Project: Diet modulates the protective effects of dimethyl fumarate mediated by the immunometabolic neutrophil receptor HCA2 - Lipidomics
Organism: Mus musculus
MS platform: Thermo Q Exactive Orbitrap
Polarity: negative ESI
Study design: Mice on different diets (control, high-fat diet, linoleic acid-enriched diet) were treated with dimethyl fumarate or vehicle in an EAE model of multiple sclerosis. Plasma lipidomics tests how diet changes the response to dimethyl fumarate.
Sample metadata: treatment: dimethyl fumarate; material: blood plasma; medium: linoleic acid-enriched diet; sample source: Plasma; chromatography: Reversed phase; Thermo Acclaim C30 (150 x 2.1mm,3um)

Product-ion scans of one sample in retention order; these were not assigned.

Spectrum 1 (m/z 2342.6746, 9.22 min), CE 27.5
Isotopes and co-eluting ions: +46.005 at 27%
* peak(194.1807, 18)
* peak(255.2334, 59)
* peak(279.2315, 100)
* peak(303.2339, 22)
* peak(310.3619, 24)
* peak(366.4220, 23)
* peak(742.5399, 49)
* peak(820.7155, 24)
* peak(1066.4480, 32)
* peak(1661.3059, 31)

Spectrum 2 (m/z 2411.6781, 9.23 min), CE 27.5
* peak(178.8847, 52)
* peak(279.2318, 100)
* peak(285.3193, 61)
* peak(330.2137, 80)
* peak(366.7953, 67)
* peak(952.6611, 73)

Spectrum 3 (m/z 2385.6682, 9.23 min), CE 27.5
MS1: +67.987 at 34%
* peak(177.3341, 41)
* peak(234.0717, 41)
* peak(279.2339, 100)
* peak(329.3882, 58)
* peak(602.5099, 62)
* peak(610.9799, 59)
* peak(1115.0803, 77)
* peak(2091.0774, 66)

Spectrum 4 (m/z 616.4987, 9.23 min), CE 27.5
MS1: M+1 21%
* peak(50.9192, 4)
* peak(91.9716, 10)
* peak(91.9779, 18)
* peak(167.9432, 6)
* peak(184.0855, 5)
* peak(455.3082, 5)
* peak(474.2012, 6)
* peak(616.4987, 100)

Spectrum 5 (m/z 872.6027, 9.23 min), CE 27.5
* peak(89.0251, 100)
* peak(90.0367, 8)
* peak(91.9730, 12)
* peak(108.0891, 9)
* peak(112.9872, 39)
* peak(279.2321, 19)
* peak(344.7663, 10)
* peak(364.7570, 12)
* peak(770.7800, 10)
* peak(822.2986, 11)

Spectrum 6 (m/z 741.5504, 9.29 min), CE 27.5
* peak(91.9767, 37)
* peak(241.2178, 24)
* peak(242.2214, 17)
* peak(255.2338, 22)
* peak(288.2920, 100)
* peak(289.2962, 77)
* peak(303.2339, 25)
* peak(304.2359, 36)
* peak(305.2387, 38)
* peak(741.5466, 20)

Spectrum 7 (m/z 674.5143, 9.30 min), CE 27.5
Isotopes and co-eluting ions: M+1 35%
* peak(59.0166, 18)
* peak(62.7289, 16)
* peak(70.1963, 17)
* peak(91.9762, 93)
* peak(674.5140, 100)

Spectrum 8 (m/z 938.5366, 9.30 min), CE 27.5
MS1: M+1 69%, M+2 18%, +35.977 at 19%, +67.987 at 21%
* peak(91.9719, 28)
* peak(91.9771, 45)
* peak(100.9928, 14)
* peak(112.9873, 100)
* peak(338.1718, 16)
* peak(352.9095, 17)
* peak(495.2478, 15)
* peak(743.4784, 18)

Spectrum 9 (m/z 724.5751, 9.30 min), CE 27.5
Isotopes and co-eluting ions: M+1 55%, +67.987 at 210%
* peak(59.0137, 55)
* peak(71.0142, 47)
* peak(91.9725, 100)
* peak(91.9785, 73)
* peak(376.2589, 49)
* peak(440.6688, 44)
* peak(562.5244, 85)
* peak(645.5228, 54)
* peak(662.1938, 49)

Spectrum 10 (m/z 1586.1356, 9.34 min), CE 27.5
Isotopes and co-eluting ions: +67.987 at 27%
* peak(168.0435, 3)
* peak(255.2330, 16)
* peak(279.2331, 100)
* peak(281.2488, 21)
* peak(480.3104, 3)
* peak(506.3235, 4)
* peak(742.5402, 17)
* peak(768.5557, 17)

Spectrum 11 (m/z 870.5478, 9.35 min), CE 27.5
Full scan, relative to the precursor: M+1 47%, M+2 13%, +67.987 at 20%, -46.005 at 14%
* peak(87.0092, 3)
* peak(91.9765, 27)
* peak(112.9871, 100)
* peak(113.0609, 3)
* peak(190.0782, 3)
* peak(245.1495, 4)
* peak(302.2892, 3)
* peak(316.8308, 3)
* peak(588.7903, 4)
* peak(679.6517, 3)

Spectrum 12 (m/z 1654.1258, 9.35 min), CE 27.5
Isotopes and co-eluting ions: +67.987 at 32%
* peak(134.3821, 46)
* peak(167.0098, 42)
* peak(279.2326, 100)
* peak(280.9514, 70)
* peak(281.2482, 76)
* peak(295.4421, 66)
* peak(529.0886, 72)
* peak(746.6182, 83)
* peak(1198.9474, 87)
* peak(1211.5109, 85)

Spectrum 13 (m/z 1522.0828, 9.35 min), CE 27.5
* peak(201.7639, 6)
* peak(224.8479, 6)
* peak(255.2336, 27)
* peak(259.2419, 6)
* peak(281.2491, 33)
* peak(299.8545, 6)
* peak(303.2332, 100)
* peak(386.4397, 5)
* peak(406.3170, 5)
* peak(738.5091, 7)

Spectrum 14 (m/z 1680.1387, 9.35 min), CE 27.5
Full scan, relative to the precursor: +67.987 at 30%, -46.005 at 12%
* peak(142.7552, 39)
* peak(205.4973, 43)
* peak(218.0427, 47)
* peak(223.4084, 41)
* peak(257.8698, 45)
* peak(279.2334, 100)
* peak(323.9782, 53)
* peak(344.5109, 49)
* peak(430.8555, 65)
* peak(485.1943, 61)

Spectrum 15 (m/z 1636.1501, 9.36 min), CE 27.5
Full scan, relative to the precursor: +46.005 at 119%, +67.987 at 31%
* peak(185.1978, 23)
* peak(279.2330, 100)
* peak(281.2485, 50)
* peak(297.9929, 26)
* peak(298.7651, 25)
* peak(303.2328, 80)
* peak(866.1220, 37)
* peak(925.4447, 34)
* peak(938.6497, 31)
* peak(1560.6011, 36)

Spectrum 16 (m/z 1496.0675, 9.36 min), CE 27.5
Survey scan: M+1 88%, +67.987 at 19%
* peak(148.0361, 13)
* peak(255.2341, 35)
* peak(303.2321, 100)
* peak(556.1491, 16)

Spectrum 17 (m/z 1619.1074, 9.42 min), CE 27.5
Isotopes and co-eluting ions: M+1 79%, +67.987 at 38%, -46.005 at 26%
* peak(157.7999, 12)
* peak(241.0114, 15)
* peak(281.2485, 23)
* peak(290.7799, 14)
* peak(363.4132, 15)
* peak(391.5036, 16)
* peak(407.5780, 15)
* peak(835.5356, 100)
* peak(1057.2460, 20)

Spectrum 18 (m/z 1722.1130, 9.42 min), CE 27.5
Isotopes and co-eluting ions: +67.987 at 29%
* peak(136.0297, 44)
* peak(137.1986, 42)
* peak(139.7695, 50)
* peak(149.3482, 50)
* peak(160.1537, 50)
* peak(165.9234, 61)
* peak(228.6349, 65)
* peak(382.2155, 72)
* peak(1185.8597, 92)
* peak(1274.8867, 100)

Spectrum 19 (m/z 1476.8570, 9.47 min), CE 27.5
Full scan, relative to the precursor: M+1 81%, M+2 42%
* peak(113.0264, 19)
* peak(154.0527, 16)
* peak(158.0466, 11)
* peak(218.0669, 21)
* peak(306.0835, 100)
* peak(775.4439, 12)
* peak(966.6940, 21)
* peak(1132.3041, 14)
* peak(1148.6035, 14)
* peak(1476.8668, 100)

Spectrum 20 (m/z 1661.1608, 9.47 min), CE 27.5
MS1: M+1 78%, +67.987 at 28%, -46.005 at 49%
* peak(255.2331, 69)
* peak(329.2483, 100)
* peak(330.2520, 38)
* peak(480.3083, 26)
* peak(700.5698, 21)
* peak(792.5609, 45)
* peak(793.5586, 30)
* peak(970.7501, 27)
* peak(1090.0276, 22)
* peak(1104.9126, 25)

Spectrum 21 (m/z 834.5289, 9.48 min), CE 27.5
* peak(78.9597, 21)
* peak(91.9776, 61)
* peak(152.9967, 44)
* peak(283.2659, 100)
* peak(327.2333, 43)
* peak(383.3351, 20)
* peak(401.6625, 24)
* peak(419.2593, 25)
* peak(541.3708, 18)
* peak(691.0261, 20)

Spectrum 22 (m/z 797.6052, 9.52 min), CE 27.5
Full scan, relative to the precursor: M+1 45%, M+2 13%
* peak(168.0440, 3)
* peak(241.2178, 34)
* peak(288.2927, 100)
* peak(466.2945, 4)
* peak(737.5827, 6)

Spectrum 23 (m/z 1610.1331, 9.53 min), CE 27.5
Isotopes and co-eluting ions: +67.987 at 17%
* peak(255.2330, 100)
* peak(279.2333, 99)
* peak(285.2592, 17)
* peak(303.2342, 23)
* peak(329.2492, 96)
* peak(519.9292, 18)
* peak(625.6078, 19)
* peak(742.5474, 31)
* peak(792.5558, 35)
* peak(1183.6514, 19)

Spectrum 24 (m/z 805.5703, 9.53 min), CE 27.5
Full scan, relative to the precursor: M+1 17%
* peak(91.9765, 100)
* peak(136.0516, 12)
* peak(147.9904, 12)
* peak(255.2344, 18)
* peak(256.2376, 27)
* peak(279.2328, 47)
* peak(280.2368, 83)
* peak(281.2383, 59)
* peak(347.8760, 13)
* peak(483.2450, 14)

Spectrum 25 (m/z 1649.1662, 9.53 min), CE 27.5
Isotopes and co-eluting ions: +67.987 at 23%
* peak(188.6428, 58)
* peak(203.4179, 67)
* peak(286.9837, 72)
* peak(293.9070, 71)
* peak(434.0928, 69)
* peak(717.0305, 88)
* peak(726.6367, 79)
* peak(904.9125, 82)
* peak(1250.2535, 95)
* peak(1322.1553, 100)

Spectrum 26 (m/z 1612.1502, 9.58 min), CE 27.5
* peak(168.0435, 2)
* peak(255.2331, 32)
* peak(279.2330, 10)
* peak(281.2472, 3)
* peak(305.2123, 3)
* peak(305.2487, 100)
* peak(480.3097, 7)
* peak(768.5558, 33)

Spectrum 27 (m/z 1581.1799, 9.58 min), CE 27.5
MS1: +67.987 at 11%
* peak(241.2177, 29)
* peak(255.2330, 34)
* peak(279.2342, 7)
* peak(287.2854, 6)
* peak(288.2925, 100)
* peak(305.2487, 100)
* peak(466.2950, 6)
* peak(480.3118, 9)
* peak(737.5839, 39)
* peak(768.5549, 42)

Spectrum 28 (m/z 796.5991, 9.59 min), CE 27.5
* peak(91.9742, 4)
* peak(168.0439, 2)
* peak(241.2178, 32)
* peak(287.2864, 100)
* peak(466.2952, 4)
* peak(736.5781, 7)

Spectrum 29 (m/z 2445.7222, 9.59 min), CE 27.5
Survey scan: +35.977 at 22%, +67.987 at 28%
* peak(241.0131, 24)
* peak(255.2333, 48)
* peak(305.2499, 28)
* peak(329.2495, 35)
* peak(695.4194, 30)
* peak(792.5655, 31)
* peak(793.5494, 30)
* peak(885.5446, 100)
* peak(1917.4160, 29)
* peak(2054.8933, 33)

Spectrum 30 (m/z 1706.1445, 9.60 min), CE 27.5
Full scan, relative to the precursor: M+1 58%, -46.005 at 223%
* peak(192.3717, 23)
* peak(241.0121, 25)
* peak(258.9565, 24)
* peak(303.2329, 43)
* peak(419.2580, 29)
* peak(542.6396, 33)
* peak(650.0876, 35)
* peak(885.5521, 100)
* peak(1071.6600, 33)

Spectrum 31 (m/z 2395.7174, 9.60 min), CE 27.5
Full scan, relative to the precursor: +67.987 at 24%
* peak(255.2334, 28)
* peak(305.2485, 100)
* peak(459.3387, 17)
* peak(512.3829, 17)
* peak(658.3347, 19)
* peak(675.9968, 18)
* peak(757.4186, 17)
* peak(768.5564, 43)
* peak(1630.4602, 19)
* peak(2186.7358, 21)

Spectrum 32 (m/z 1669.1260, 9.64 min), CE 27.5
* peak(152.9972, 5)
* peak(223.0019, 5)
* peak(241.0124, 22)
* peak(283.2646, 27)
* peak(303.2333, 29)
* peak(419.2567, 14)
* peak(581.3101, 16)
* peak(599.3207, 4)
* peak(601.2753, 3)
* peak(885.5506, 100)

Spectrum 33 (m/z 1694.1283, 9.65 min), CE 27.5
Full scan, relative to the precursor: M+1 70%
* peak(223.0023, 10)
* peak(241.0126, 31)
* peak(283.2644, 41)
* peak(284.2686, 11)
* peak(303.2333, 35)
* peak(304.2360, 11)
* peak(419.2561, 18)
* peak(581.3049, 16)
* peak(885.5505, 100)
* peak(886.5536, 83)

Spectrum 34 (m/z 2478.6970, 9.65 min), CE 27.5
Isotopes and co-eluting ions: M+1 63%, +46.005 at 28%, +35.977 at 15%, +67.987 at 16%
* peak(223.0021, 10)
* peak(241.0120, 21)
* peak(283.2639, 36)
* peak(303.2328, 24)
* peak(419.2589, 11)
* peak(581.3100, 17)
* peak(885.5516, 100)
* peak(886.5516, 46)
* peak(886.7062, 8)
* peak(1128.1663, 7)

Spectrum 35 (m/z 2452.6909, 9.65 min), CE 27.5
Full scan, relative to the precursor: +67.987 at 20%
* peak(241.0124, 24)
* peak(283.2641, 28)
* peak(303.2332, 22)
* peak(419.2560, 14)
* peak(581.3110, 17)
* peak(885.5502, 100)
* peak(886.5558, 21)
* peak(1388.6438, 5)
* peak(1527.6925, 5)
* peak(1782.0275, 6)

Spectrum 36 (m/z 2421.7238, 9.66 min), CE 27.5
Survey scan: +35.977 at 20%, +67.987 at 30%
* peak(255.2320, 17)
* peak(283.2643, 27)
* peak(303.2347, 17)
* peak(305.2484, 50)
* peak(329.2473, 13)
* peak(419.2550, 19)
* peak(581.3090, 21)
* peak(768.5546, 18)
* peak(885.5509, 100)
* peak(886.5579, 29)

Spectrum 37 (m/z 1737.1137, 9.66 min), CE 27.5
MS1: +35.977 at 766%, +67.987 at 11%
* peak(223.0020, 8)
* peak(241.0129, 25)
* peak(283.2645, 21)
* peak(303.2339, 26)
* peak(419.2602, 9)
* peak(569.9191, 9)
* peak(885.5502, 100)
* peak(886.5540, 73)
* peak(1018.8635, 9)
* peak(1101.7959, 9)

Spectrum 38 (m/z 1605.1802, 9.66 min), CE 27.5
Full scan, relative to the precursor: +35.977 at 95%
* peak(255.2333, 28)
* peak(263.5790, 18)
* peak(288.2918, 100)
* peak(329.2496, 66)
* peak(443.7703, 20)
* peak(604.6093, 23)
* peak(635.7158, 22)
* peak(792.5553, 30)
* peak(1316.7808, 27)
* peak(1497.2374, 28)

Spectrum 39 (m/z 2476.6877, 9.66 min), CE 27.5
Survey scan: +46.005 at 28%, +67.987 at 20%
* peak(193.5705, 8)
* peak(266.2940, 10)
* peak(283.2639, 13)
* peak(407.0671, 13)
* peak(885.5551, 100)
* peak(1259.5238, 18)
* peak(1294.3711, 15)
* peak(1466.2404, 14)
* peak(1564.5500, 18)
* peak(1965.1055, 19)

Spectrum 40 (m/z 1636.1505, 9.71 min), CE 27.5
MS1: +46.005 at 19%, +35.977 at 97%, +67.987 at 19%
* peak(194.9823, 7)
* peak(255.2337, 60)
* peak(285.2590, 17)
* peak(305.2492, 100)
* peak(329.2485, 50)
* peak(480.3058, 17)
* peak(768.5590, 25)
* peak(792.5584, 34)
* peak(1223.6908, 10)
* peak(1584.7339, 11)

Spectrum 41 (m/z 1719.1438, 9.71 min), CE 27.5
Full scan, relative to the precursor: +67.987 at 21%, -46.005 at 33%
* peak(152.9964, 18)
* peak(241.0115, 28)
* peak(283.2643, 32)
* peak(303.2328, 58)
* peak(419.2573, 19)
* peak(581.3120, 17)
* peak(624.7935, 12)
* peak(885.5514, 100)
* peak(886.5563, 73)
* peak(1201.8942, 12)

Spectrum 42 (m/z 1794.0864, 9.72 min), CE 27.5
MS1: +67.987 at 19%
* peak(241.0125, 26)
* peak(283.2641, 35)
* peak(303.2323, 26)
* peak(360.7586, 14)
* peak(419.2593, 24)
* peak(794.3654, 19)
* peak(885.5496, 100)
* peak(886.5551, 49)
* peak(1007.3687, 15)
* peak(1611.1101, 17)

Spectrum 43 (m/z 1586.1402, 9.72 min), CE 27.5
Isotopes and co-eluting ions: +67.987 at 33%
* peak(206.6481, 37)
* peak(231.0990, 32)
* peak(255.2326, 60)
* peak(279.2334, 100)
* peak(305.2488, 87)
* peak(335.0911, 34)
* peak(349.6376, 34)
* peak(380.6894, 36)
* peak(591.4370, 43)
* peak(637.0543, 39)

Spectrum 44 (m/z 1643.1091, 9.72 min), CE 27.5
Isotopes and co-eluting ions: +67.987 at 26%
* peak(241.0130, 24)
* peak(283.2643, 18)
* peak(284.4379, 15)
* peak(303.2333, 22)
* peak(321.3095, 16)
* peak(387.3006, 15)
* peak(419.2591, 19)
* peak(432.7189, 17)
* peak(714.6341, 20)
* peak(885.5473, 100)

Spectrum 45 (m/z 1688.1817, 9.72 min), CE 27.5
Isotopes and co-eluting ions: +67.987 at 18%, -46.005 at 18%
* peak(179.7431, 23)
* peak(281.2488, 96)
* peak(305.2486, 100)
* peak(329.2470, 43)
* peak(412.7799, 36)
* peak(1043.5690, 44)
* peak(1056.1487, 44)

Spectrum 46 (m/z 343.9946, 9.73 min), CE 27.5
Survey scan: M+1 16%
* peak(91.9755, 100)
* peak(103.9217, 23)
* peak(149.8703, 25)
* peak(284.2872, 25)
* peak(293.0038, 28)
* peak(300.0044, 65)
* peak(343.9960, 68)

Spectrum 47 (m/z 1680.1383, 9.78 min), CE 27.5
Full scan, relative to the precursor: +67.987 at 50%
* peak(117.6846, 34)
* peak(125.2579, 33)
* peak(137.0158, 37)
* peak(305.2523, 79)
* peak(948.8582, 100)

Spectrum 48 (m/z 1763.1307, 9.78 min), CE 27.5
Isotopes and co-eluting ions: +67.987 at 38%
* peak(241.0114, 26)
* peak(283.2646, 24)
* peak(303.2340, 17)
* peak(318.0294, 18)
* peak(367.0482, 19)
* peak(504.4030, 22)
* peak(629.6174, 22)
* peak(885.5479, 100)
* peak(886.5585, 59)
* peak(1741.1467, 29)

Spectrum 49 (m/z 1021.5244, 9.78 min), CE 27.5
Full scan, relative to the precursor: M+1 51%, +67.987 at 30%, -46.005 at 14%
* peak(91.9725, 52)
* peak(91.9785, 30)
* peak(94.8816, 18)
* peak(241.0118, 37)
* peak(271.8327, 20)
* peak(283.2650, 40)
* peak(303.2335, 33)
* peak(459.4564, 22)
* peak(885.5523, 100)
* peak(972.0233, 21)

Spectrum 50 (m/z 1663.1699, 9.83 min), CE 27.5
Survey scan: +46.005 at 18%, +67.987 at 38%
* peak(255.2345, 45)
* peak(281.2482, 47)
* peak(305.2483, 100)
* peak(320.3596, 22)
* peak(329.2483, 62)
* peak(396.1181, 23)
* peak(477.1418, 25)
* peak(761.1915, 28)
* peak(910.4962, 30)
* peak(1217.6982, 32)

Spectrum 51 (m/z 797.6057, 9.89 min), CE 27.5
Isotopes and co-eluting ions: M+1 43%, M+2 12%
* peak(168.0445, 3)
* peak(224.0705, 2)
* peak(241.2177, 35)
* peak(288.2927, 100)
* peak(466.2917, 5)
* peak(737.5852, 7)

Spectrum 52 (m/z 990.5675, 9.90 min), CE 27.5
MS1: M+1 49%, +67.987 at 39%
* peak(91.9770, 36)
* peak(112.9871, 100)
* peak(396.8384, 9)
* peak(402.8922, 10)
* peak(494.8614, 10)
* peak(618.6447, 11)

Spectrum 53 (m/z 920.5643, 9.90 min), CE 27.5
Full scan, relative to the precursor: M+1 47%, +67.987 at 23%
* peak(91.9728, 27)
* peak(91.9787, 34)
* peak(112.9871, 100)
* peak(295.0299, 16)
* peak(412.3475, 16)
* peak(431.4775, 16)
* peak(451.7931, 19)
* peak(587.8000, 15)
* peak(713.3361, 17)
* peak(904.4925, 19)

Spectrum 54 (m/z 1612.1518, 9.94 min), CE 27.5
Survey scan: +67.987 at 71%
* peak(229.7285, 9)
* peak(255.2337, 21)
* peak(279.2315, 19)
* peak(280.6719, 9)
* peak(281.2495, 14)
* peak(305.2493, 100)
* peak(360.2480, 10)
* peak(418.3053, 11)
* peak(768.5617, 22)
* peak(888.2811, 13)

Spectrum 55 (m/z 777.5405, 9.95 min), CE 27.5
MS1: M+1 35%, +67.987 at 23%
* peak(91.9730, 26)
* peak(91.9793, 11)
* peak(241.2175, 23)
* peak(253.2172, 5)
* peak(288.2926, 100)
* peak(324.3420, 4)
* peak(364.4046, 4)
* peak(579.6655, 4)
* peak(584.0912, 5)
* peak(709.5593, 8)

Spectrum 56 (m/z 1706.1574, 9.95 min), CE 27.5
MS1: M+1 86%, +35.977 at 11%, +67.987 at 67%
* peak(121.5207, 51)
* peak(125.5093, 47)
* peak(270.7249, 68)
* peak(305.2485, 89)
* peak(388.0645, 69)
* peak(392.4165, 80)
* peak(511.4100, 100)
* peak(600.4083, 73)
* peak(1047.3833, 95)
* peak(1119.4553, 91)

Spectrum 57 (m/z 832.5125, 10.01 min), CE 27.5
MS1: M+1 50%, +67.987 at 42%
* peak(68.0402, 10)
* peak(91.9735, 33)
* peak(141.9348, 12)
* peak(152.9963, 12)
* peak(255.2327, 55)
* peak(285.2594, 27)
* peak(306.2519, 16)
* peak(329.2488, 100)
* peak(764.5403, 13)
* peak(821.4277, 11)

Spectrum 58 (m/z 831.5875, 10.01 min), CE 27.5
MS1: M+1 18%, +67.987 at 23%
* peak(91.9768, 93)
* peak(110.1203, 19)
* peak(115.1060, 21)
* peak(256.2349, 24)
* peak(305.2497, 78)
* peak(306.2523, 100)
* peak(307.2559, 64)
* peak(378.9288, 24)
* peak(436.4321, 29)
* peak(538.2974, 24)

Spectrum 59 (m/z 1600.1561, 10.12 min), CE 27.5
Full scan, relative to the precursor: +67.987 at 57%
* peak(241.1431, 15)
* peak(255.2335, 37)
* peak(269.2486, 44)
* peak(279.2328, 93)
* peak(283.2650, 18)
* peak(305.2489, 100)
* peak(462.7587, 17)
* peak(480.1340, 16)
* peak(756.5562, 62)
* peak(768.5593, 37)

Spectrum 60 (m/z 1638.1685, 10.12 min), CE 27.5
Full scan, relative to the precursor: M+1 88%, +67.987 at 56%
* peak(255.2331, 39)
* peak(277.2152, 9)
* peak(281.2494, 15)
* peak(305.2490, 100)
* peak(324.4983, 9)
* peak(331.2652, 32)
* peak(387.2453, 11)
* peak(480.3084, 14)
* peak(768.5566, 26)
* peak(794.5752, 16)

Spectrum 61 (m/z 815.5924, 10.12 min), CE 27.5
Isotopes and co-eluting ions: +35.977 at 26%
* peak(62.9080, 20)
* peak(80.0926, 23)
* peak(91.9733, 75)
* peak(128.1095, 25)
* peak(248.7564, 26)
* peak(303.2335, 64)
* peak(304.2362, 100)
* peak(305.2416, 40)
* peak(351.8464, 31)
* peak(468.3373, 31)

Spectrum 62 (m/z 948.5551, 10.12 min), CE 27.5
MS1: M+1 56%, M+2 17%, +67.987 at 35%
* peak(66.9223, 16)
* peak(73.0468, 16)
* peak(91.9757, 100)
* peak(112.9875, 100)
* peak(127.1481, 16)

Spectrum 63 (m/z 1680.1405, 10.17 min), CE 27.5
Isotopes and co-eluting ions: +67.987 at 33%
* peak(138.1871, 19)
* peak(163.1432, 18)
* peak(238.7947, 23)
* peak(255.2336, 29)
* peak(305.2493, 100)
* peak(394.4549, 29)
* peak(492.4200, 31)
* peak(571.6129, 30)
* peak(672.1092, 33)
* peak(1047.3260, 38)

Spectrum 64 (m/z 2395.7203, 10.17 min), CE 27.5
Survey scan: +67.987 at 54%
* peak(255.2331, 32)
* peak(305.2487, 100)
* peak(306.2533, 7)
* peak(480.3095, 11)
* peak(481.3139, 4)
* peak(768.5565, 46)
* peak(769.5526, 5)
* peak(1267.3445, 4)
* peak(2243.4934, 5)
* peak(2347.6614, 5)

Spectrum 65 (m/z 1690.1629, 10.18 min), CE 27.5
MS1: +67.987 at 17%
* peak(147.7302, 48)
* peak(191.0750, 59)
* peak(291.3921, 68)
* peak(616.3590, 85)
* peak(688.8148, 85)
* peak(713.7037, 100)
* peak(936.9084, 96)
* peak(1292.2517, 93)

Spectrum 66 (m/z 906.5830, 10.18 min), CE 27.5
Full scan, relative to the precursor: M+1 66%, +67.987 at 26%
* peak(91.9722, 35)
* peak(91.9781, 45)
* peak(112.9872, 100)
* peak(137.0578, 20)
* peak(141.0740, 17)
* peak(517.5679, 21)
* peak(683.7350, 19)
* peak(688.7944, 18)
* peak(717.9301, 21)
* peak(781.6205, 19)

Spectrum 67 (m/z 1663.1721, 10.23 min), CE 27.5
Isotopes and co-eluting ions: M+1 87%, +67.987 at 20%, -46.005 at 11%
* peak(255.2341, 32)
* peak(283.2659, 30)
* peak(305.2487, 100)
* peak(306.2520, 20)
* peak(327.2349, 36)
* peak(328.2378, 17)
* peak(480.3102, 14)
* peak(768.5583, 16)
* peak(818.5862, 21)
* peak(819.5698, 19)

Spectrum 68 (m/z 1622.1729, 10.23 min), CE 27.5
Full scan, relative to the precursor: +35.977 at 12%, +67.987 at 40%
* peak(255.2324, 21)
* peak(303.2319, 68)
* peak(304.2379, 22)
* peak(305.2495, 100)
* peak(306.2546, 18)
* peak(441.7207, 16)
* peak(778.5827, 16)
* peak(909.3258, 19)
* peak(1329.5615, 19)
* peak(1499.5090, 22)

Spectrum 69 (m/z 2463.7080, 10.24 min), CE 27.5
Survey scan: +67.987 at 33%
* peak(305.2495, 100)
* peak(314.9000, 31)
* peak(319.7209, 29)
* peak(768.5588, 70)
* peak(897.6672, 41)
* peak(987.8199, 38)
* peak(1317.7931, 41)
* peak(1419.0415, 44)
* peak(1638.0842, 44)
* peak(2153.8730, 43)

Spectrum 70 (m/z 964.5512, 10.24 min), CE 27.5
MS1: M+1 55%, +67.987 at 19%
* peak(82.3622, 5)
* peak(91.9745, 51)
* peak(107.1727, 5)
* peak(110.1121, 7)
* peak(112.9872, 100)
* peak(169.4554, 6)
* peak(180.5546, 8)

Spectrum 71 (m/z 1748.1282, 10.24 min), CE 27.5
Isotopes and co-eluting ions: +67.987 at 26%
* peak(124.6636, 55)
* peak(128.7895, 54)
* peak(170.0671, 60)
* peak(214.1358, 70)
* peak(281.7483, 94)
* peak(330.6230, 76)
* peak(372.7757, 87)
* peak(493.4793, 89)
* peak(1033.0403, 100)

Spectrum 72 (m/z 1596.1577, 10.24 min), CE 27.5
* peak(303.2320, 73)
* peak(305.2487, 100)
* peak(306.2535, 36)
* peak(344.3434, 25)
* peak(375.3788, 30)
* peak(388.1303, 24)
* peak(493.4007, 31)
* peak(897.5580, 33)
* peak(1058.4640, 33)
* peak(1432.0233, 36)

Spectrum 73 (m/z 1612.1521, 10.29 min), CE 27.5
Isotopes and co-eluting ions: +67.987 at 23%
* peak(255.2334, 37)
* peak(305.2126, 3)
* peak(305.2487, 100)
* peak(305.3008, 2)
* peak(480.3118, 9)
* peak(717.5758, 2)
* peak(768.5550, 29)

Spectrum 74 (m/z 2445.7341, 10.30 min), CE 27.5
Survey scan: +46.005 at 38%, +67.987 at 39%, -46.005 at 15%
* peak(191.0876, 27)
* peak(205.8354, 26)
* peak(225.2577, 31)
* peak(226.2649, 29)
* peak(279.3653, 33)
* peak(293.4409, 31)
* peak(305.2493, 100)
* peak(438.8245, 35)
* peak(768.5657, 46)
* peak(778.3439, 41)

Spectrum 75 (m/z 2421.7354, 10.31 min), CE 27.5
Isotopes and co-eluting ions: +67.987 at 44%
* peak(213.8984, 8)
* peak(255.2342, 27)
* peak(256.8363, 10)
* peak(281.2485, 14)
* peak(305.2484, 100)
* peak(306.2514, 12)
* peak(768.5561, 32)
* peak(794.5712, 19)
* peak(1044.9839, 14)

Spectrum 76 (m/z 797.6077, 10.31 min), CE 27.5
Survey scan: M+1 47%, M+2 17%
* peak(91.9773, 29)
* peak(223.9504, 9)
* peak(241.2184, 40)
* peak(252.7362, 8)
* peak(288.2923, 100)
* peak(382.0946, 8)
* peak(768.7277, 12)
* peak(774.9944, 9)
* peak(790.9805, 11)

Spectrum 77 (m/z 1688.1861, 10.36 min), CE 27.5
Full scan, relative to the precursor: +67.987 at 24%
* peak(281.2490, 44)
* peak(283.2653, 30)
* peak(305.2486, 100)
* peak(306.2523, 14)
* peak(327.2337, 51)
* peak(328.2361, 16)
* peak(506.3229, 14)
* peak(794.5687, 18)
* peak(795.5786, 16)
* peak(818.5736, 22)

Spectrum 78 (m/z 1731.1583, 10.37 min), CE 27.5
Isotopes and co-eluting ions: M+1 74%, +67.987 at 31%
* peak(131.9868, 46)
* peak(171.5997, 47)
* peak(214.1275, 62)
* peak(327.2343, 78)
* peak(687.8863, 84)
* peak(908.5991, 100)
* peak(1074.8718, 96)

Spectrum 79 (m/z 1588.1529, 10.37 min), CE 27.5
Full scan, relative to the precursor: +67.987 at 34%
* peak(118.9712, 8)
* peak(255.2331, 95)
* peak(256.2369, 22)
* peak(281.2476, 65)
* peak(282.2519, 13)
* peak(305.2488, 100)
* peak(306.2508, 36)
* peak(518.6880, 13)
* peak(744.5511, 15)
* peak(1491.6359, 16)

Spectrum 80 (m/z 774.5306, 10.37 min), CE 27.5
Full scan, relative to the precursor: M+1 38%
* peak(91.9712, 24)
* peak(91.9777, 70)
* peak(253.2177, 24)
* peak(255.2337, 30)
* peak(279.2332, 13)
* peak(280.2369, 12)
* peak(281.2486, 100)
* peak(422.4263, 8)
* peak(629.2311, 8)
* peak(637.2839, 8)

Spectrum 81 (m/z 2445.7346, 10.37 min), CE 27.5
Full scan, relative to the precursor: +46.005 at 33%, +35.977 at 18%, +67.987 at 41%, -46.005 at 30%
* peak(255.2337, 98)
* peak(305.2486, 100)
* peak(327.2335, 73)
* peak(715.5778, 65)
* peak(716.5803, 70)
* peak(718.5367, 73)
* peak(818.5714, 81)
* peak(1795.5088, 70)
* peak(1828.1471, 68)
* peak(2025.2800, 66)

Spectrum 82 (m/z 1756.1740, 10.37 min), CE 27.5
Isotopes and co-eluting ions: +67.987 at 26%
* peak(138.7055, 58)
* peak(164.8846, 67)
* peak(167.9919, 54)
* peak(172.5657, 55)
* peak(320.4044, 76)
* peak(366.2060, 100)
* peak(524.7964, 79)
* peak(645.4207, 87)
* peak(1163.4038, 96)
* peak(1222.2336, 92)

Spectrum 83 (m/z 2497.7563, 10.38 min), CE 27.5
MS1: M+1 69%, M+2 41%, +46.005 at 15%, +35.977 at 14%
* peak(220.5066, 56)
* peak(284.5596, 50)
* peak(305.2486, 99)
* peak(327.2335, 100)

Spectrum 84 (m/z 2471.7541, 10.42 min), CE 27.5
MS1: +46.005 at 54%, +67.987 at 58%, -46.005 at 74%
* peak(245.1929, 68)
* peak(283.2671, 80)
* peak(327.2332, 82)
* peak(670.5652, 81)
* peak(744.5477, 81)
* peak(758.2620, 81)
* peak(818.5728, 86)
* peak(1025.0603, 83)
* peak(1383.1874, 93)
* peak(2122.1550, 100)

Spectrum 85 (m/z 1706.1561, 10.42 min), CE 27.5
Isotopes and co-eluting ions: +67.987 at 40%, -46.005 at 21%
* peak(119.6586, 44)
* peak(263.1678, 80)
* peak(378.5067, 68)
* peak(514.6260, 74)
* peak(537.0628, 75)
* peak(586.5833, 79)
* peak(963.7435, 92)
* peak(1034.0059, 100)

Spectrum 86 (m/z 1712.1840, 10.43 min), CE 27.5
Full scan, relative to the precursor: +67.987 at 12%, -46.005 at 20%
* peak(137.9562, 18)
* peak(189.3596, 23)
* peak(283.2645, 100)
* peak(327.2326, 97)
* peak(486.9824, 31)
* peak(807.0007, 42)
* peak(818.5750, 70)
* peak(1255.6064, 45)

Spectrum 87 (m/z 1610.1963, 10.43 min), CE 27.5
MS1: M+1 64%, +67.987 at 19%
* peak(114.4613, 6)
* peak(151.7159, 8)
* peak(168.0440, 12)
* peak(199.8232, 8)
* peak(283.2686, 10)
* peak(365.7757, 11)
* peak(406.2151, 11)
* peak(715.5739, 100)
* peak(716.5813, 79)
* peak(946.8540, 18)

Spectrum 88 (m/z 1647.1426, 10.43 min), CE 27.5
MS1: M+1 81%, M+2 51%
* peak(195.0107, 10)
* peak(241.0122, 15)
* peak(278.7425, 9)
* peak(283.2631, 23)
* peak(305.2490, 20)
* peak(346.7909, 10)
* peak(363.3613, 11)
* peak(420.3496, 10)
* peak(581.3137, 11)
* peak(887.5696, 100)

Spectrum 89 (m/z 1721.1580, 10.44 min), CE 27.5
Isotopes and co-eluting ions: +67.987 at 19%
* peak(229.3796, 34)
* peak(236.6856, 31)
* peak(241.0129, 50)
* peak(392.0326, 36)
* peak(570.4216, 40)
* peak(624.3436, 52)
* peak(692.8107, 49)
* peak(867.4460, 40)
* peak(887.5747, 100)
* peak(888.5704, 93)

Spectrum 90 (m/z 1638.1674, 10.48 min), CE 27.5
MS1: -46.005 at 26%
* peak(255.2336, 35)
* peak(281.2492, 100)
* peak(283.2417, 13)
* peak(283.2686, 40)
* peak(327.2328, 58)
* peak(480.3127, 6)
* peak(508.3425, 13)
* peak(744.5578, 34)
* peak(818.5724, 26)
* peak(955.7158, 5)

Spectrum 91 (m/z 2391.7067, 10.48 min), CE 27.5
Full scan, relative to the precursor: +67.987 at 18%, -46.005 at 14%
* peak(255.2334, 30)
* peak(281.2491, 100)
* peak(403.8755, 15)
* peak(466.0999, 14)
* peak(558.8644, 15)
* peak(723.9824, 19)
* peak(726.0200, 18)
* peak(744.5526, 43)
* peak(762.8203, 17)
* peak(1803.2461, 22)

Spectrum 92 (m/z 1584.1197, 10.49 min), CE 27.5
* peak(259.2450, 9)
* peak(283.2643, 38)
* peak(303.2337, 100)
* peak(378.0001, 9)
* peak(446.7964, 8)
* peak(500.8235, 8)
* peak(538.3138, 12)
* peak(540.1305, 8)
* peak(824.5417, 37)
* peak(1112.2108, 10)

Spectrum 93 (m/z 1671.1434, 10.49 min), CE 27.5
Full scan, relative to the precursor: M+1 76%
* peak(119.6991, 16)
* peak(153.9464, 18)
* peak(209.5317, 21)
* peak(283.2652, 49)
* peak(304.7459, 21)
* peak(325.5801, 26)
* peak(400.9246, 27)
* peak(911.5632, 100)

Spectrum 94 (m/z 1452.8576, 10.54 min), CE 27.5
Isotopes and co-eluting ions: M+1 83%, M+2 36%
* peak(101.0261, 8)
* peak(158.0469, 26)
* peak(158.7977, 8)
* peak(211.0551, 9)
* peak(262.0926, 10)
* peak(306.0835, 100)
* peak(658.0342, 13)
* peak(780.6396, 13)
* peak(1145.7661, 24)
* peak(1452.8627, 88)

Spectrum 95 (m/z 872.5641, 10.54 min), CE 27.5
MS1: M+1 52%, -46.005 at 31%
* peak(91.9737, 8)
* peak(112.9872, 100)
* peak(281.2488, 3)

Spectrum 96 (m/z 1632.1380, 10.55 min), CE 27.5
* peak(112.9872, 100)
* peak(215.7475, 6)
* peak(225.7219, 6)
* peak(255.2328, 15)
* peak(281.2481, 50)
* peak(409.6497, 8)
* peak(411.2811, 8)
* peak(480.5232, 7)
* peak(729.2439, 9)
* peak(744.5497, 21)

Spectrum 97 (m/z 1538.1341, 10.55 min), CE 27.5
* peak(168.0442, 7)
* peak(227.2023, 11)
* peak(255.2334, 100)
* peak(281.2489, 82)
* peak(480.3073, 6)
* peak(554.9217, 4)
* peak(716.5773, 4)
* peak(717.5801, 4)
* peak(718.5362, 19)
* peak(744.5549, 23)

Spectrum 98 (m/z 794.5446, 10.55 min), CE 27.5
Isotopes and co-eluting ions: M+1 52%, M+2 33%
* peak(91.9738, 12)
* peak(168.0442, 3)
* peak(255.2333, 29)
* peak(281.2488, 100)
* peak(281.2726, 2)
* peak(283.2650, 3)
* peak(303.2330, 4)
* peak(305.2498, 10)
* peak(480.3094, 5)
* peak(744.5570, 5)

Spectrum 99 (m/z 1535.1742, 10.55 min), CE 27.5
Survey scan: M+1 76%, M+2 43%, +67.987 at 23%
* peak(109.7091, 4)
* peak(167.1353, 5)
* peak(168.0435, 9)
* peak(169.4038, 5)
* peak(193.1174, 5)
* peak(281.2479, 7)
* peak(314.9182, 4)
* peak(715.5754, 100)
* peak(1117.0854, 5)

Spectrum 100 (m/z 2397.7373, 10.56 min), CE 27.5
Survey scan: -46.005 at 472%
* peak(175.9968, 20)
* peak(255.2338, 49)
* peak(281.2486, 100)
* peak(327.2310, 34)
* peak(343.3853, 22)
* peak(421.2521, 26)
* peak(744.5565, 79)
* peak(905.1631, 30)
* peak(1274.0701, 33)
